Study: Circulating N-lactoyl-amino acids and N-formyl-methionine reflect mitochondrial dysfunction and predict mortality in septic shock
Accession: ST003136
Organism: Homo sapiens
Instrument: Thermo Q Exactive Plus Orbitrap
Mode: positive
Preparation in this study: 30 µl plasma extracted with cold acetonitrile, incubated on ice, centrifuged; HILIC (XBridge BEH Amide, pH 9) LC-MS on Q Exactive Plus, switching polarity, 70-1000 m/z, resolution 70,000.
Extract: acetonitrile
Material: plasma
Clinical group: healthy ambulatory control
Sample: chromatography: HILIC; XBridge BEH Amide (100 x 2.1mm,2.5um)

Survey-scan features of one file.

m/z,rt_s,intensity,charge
85.028,192,6.9e4,-
478.197,192,6.5e4,-
196.865,192,5.3e4,-
304.211,192,4.8e4,-
243.134,192,4.6e4,-
314.779,192,4.2e4,-
114.106,193,5.3e5,-
114.050,193,2.8e5,-
370.171,193,2.3e5,-
193.162,193,1.8e5,-
71.060,193,3.9e4,-
86.096,194,1.9e5,-
152.022,194,1.7e5,-
254.823,194,6.6e4,-
71.048,194,6.1e4,-
249.107,195,3.9e5,-
339.140,195,3.5e5,-
371.167,195,1.4e5,-
155.093,195,1.3e5,-
208.133,195,1.1e5,-
86.069,195,4.4e4,-
112.050,196,3.3e5,-
100.076,196,2.7e5,-
104.107,196,1.8e5,-
99.043,196,1.5e5,-
226.082,196,1.4e5,-
258.108,196,1.1e5,-
92.037,196,1.1e5,-
170.092,196,8.6e4,-
198.862,196,6.5e4,-
872.075,196,6.4e4,-
329.005,196,6.4e4,-
258.818,196,6.1e4,-
86.071,198,2.7e5,-
302.196,198,1.1e5,-
330.227,199,1.2e5,-
373.273,199,5.6e4,-
761.585,199,4.7e4,-
114.054,200,4.2e5,-
96.044,200,1.0e5,-
